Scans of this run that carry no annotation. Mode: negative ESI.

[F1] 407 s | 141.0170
**strong, >15%** 59.014

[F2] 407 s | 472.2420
**strong, >15%** 145.063 / 428.219 / 472.242 / 115.051 / 242.151 / 398.204 / 313.149 / 354.208 / 283.136
**weak, <15%** 410.210

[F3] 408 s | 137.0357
**strong, >15%** 76.970

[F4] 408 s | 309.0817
**strong, >15%** 154.063
**weak, <15%** 132.030 / 88.040 / 137.032 / 110.074 / 115.006 / 93.043 / 180.066

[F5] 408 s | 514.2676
**strong, >15%** 514.269 / 186.085 / 503.129 / 96.966 / 129.065 / 180.989 / 282.043 / 314.189
**weak, <15%** 115.006 / 144.080

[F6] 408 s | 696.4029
**strong, >15%** 696.406
**weak, <15%** 664.114 / 429.048 / 666.325 / 441.241 / 78.958 / 346.054 / 408.007 / 441.271 / 664.150

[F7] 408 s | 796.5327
**strong, >15%** 796.526
**weak, <15%** 752.494 / 696.384 / 696.329 / 438.312 / 696.102 / 696.132 / 696.154 / 696.258 / 118.050

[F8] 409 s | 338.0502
**strong, >15%** 105.998 / 127.052 / 125.033 / 141.067 / 146.043 / 185.057 / 217.029 / 41.994 / 59.011 / 74.005

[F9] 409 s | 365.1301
**strong, >15%** 213.099 / 163.974 / 154.063 / 165.990 / 211.987 / 275.097 / 74.021 / 81.044 / 96.954 / 104.034

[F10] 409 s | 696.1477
**strong, >15%** 664.115 / 346.039 / 441.241 / 441.259 / 666.325 / 694.239 / 367.091 / 408.002 / 429.045 / 439.260

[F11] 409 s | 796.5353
**strong, >15%** 796.535
**weak, <15%** 752.518 / 696.385 / 696.136 / 696.262 / 697.152 / 427.275 / 438.304 / 664.089 / 696.240

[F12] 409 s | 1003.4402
**strong, >15%** 1003.444 / 796.542
**weak, <15%** 797.530 / 696.407 / 752.476 / 696.133 / 696.177 / 696.381

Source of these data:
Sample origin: Homo sapiens
Instrument: ABI Sciex 6600 TripleTOF
Sample: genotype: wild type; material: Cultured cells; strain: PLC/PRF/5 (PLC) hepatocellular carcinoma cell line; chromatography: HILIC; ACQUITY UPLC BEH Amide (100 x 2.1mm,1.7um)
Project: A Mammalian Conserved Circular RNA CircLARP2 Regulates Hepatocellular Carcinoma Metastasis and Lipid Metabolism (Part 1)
